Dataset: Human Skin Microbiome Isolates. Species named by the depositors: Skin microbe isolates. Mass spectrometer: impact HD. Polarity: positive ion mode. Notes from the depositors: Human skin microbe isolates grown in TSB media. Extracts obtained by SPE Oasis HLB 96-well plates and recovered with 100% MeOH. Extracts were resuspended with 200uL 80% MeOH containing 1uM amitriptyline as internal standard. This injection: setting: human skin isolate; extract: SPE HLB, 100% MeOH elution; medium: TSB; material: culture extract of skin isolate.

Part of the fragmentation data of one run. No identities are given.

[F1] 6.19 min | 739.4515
peak|mass|Intensity
1|198.956|66.9
2|199.960|2.8
3|216.967|8.0
4|226.140|2.7
5|250.165|2.9
6|287.186|4.5
7|299.249|2.4
8|341.260|2.0
9|475.241|7.5
10|497.222|7.1
11|498.220|2.3
12|565.524|9.2
13|644.011|7.4
14|645.011|2.6
15|736.402|3.1
16|736.523|2.2
17|739.452|100.0

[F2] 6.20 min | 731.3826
peak|mass|Intensity
1|194.985|3.0
2|195.067|1.2
3|210.957|0.5
4|211.064|1.6
5|299.102|0.5
6|520.299|5.9
7|521.301|2.4
8|522.307|1.0
9|537.305|1.2
10|537.490|0.6
11|567.256|0.6
12|643.996|0.5
13|658.326|1.0
14|675.322|4.3
15|676.322|1.5
16|677.320|0.6
17|714.378|5.4
18|715.385|2.9
19|716.380|1.3
20|731.382|100.0

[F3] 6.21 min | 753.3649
peak|mass|Intensity
1|523.469|0.6
2|558.275|1.9
3|751.456|0.5
4|753.365|100.0

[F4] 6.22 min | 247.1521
peak|mass|Intensity
1|83.029|4.3
2|98.031|5.5
3|120.055|18.4
4|124.061|100.0
5|125.065|11.1
6|148.064|16.1
7|154.052|14.1
8|165.090|5.2
9|206.126|4.8

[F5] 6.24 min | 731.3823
peak|mass|Intensity
1|194.985|7.7
2|195.063|1.2
3|211.061|2.4
4|463.239|0.6
5|464.237|0.9
6|481.239|0.8
7|520.299|4.4
8|521.305|1.2
9|522.306|1.0
10|537.305|1.1
11|537.488|1.0
12|567.261|0.5
13|644.012|0.6
14|675.318|2.8
15|676.324|0.9
16|677.321|1.0
17|714.381|5.9
18|715.379|3.0
19|716.385|1.0
20|717.392|0.5
21|731.382|100.0

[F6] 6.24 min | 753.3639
peak|mass|Intensity
1|194.982|0.8
2|198.957|1.0
3|523.471|1.1
4|524.477|0.8
5|525.476|0.5
6|558.273|1.8
7|736.354|0.8
8|753.365|100.0

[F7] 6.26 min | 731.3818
peak|mass|Intensity
1|111.089|1.3
2|194.985|19.6
3|195.067|2.4
4|195.988|1.4
5|464.238|2.3
6|520.298|8.9
7|521.297|2.0
8|537.483|1.8
9|538.491|1.6
10|644.016|3.2
11|675.320|6.6
12|676.317|3.1
13|677.319|1.9
14|714.385|6.2
15|715.382|7.3
16|716.392|1.9
17|731.382|100.0

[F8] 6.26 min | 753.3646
peak|mass|Intensity
1|194.985|3.6
2|198.956|2.2
3|523.474|3.4
4|524.475|2.4
5|558.286|2.1
6|559.277|2.1
7|579.531|2.9
8|750.267|2.4
9|751.462|3.2
10|753.364|100.0

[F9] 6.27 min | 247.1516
peak|mass|Intensity
1|98.031|7.1
2|107.033|13.3
3|120.056|11.8
4|124.061|100.0
5|148.063|30.2
6|149.063|4.8
7|153.045|5.1
8|154.051|12.6
9|165.091|16.0

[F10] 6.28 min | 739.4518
peak|mass|Intensity
1|97.072|2.4
2|176.974|3.1
3|194.985|2.0
4|198.956|67.5
5|199.956|1.9
6|216.968|9.4
7|287.181|6.0
8|299.244|1.8
9|381.284|2.4
10|423.192|4.3
11|475.243|5.7
12|497.219|7.9
13|565.517|8.5
14|566.519|2.5
15|644.011|6.4
16|645.005|2.0
17|736.475|2.5
18|739.450|100.0

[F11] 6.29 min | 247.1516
peak|mass|Intensity
1|83.028|8.4
2|98.033|5.2
3|120.054|10.0
4|124.061|100.0
5|148.064|27.5
6|149.064|4.9
7|154.049|15.6
8|165.092|4.8

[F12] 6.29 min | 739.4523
peak|mass|Intensity
1|115.008|1.9
2|176.973|3.0
3|194.986|2.7
4|198.956|59.7
5|199.960|4.1
6|216.968|9.3
7|287.186|3.7
8|299.245|2.0
9|423.182|3.6
10|475.240|5.8
11|476.230|2.5
12|497.224|6.6
13|498.221|2.1
14|565.515|7.0
15|566.516|3.2
16|644.006|4.0
17|736.450|3.3
18|739.450|100.0
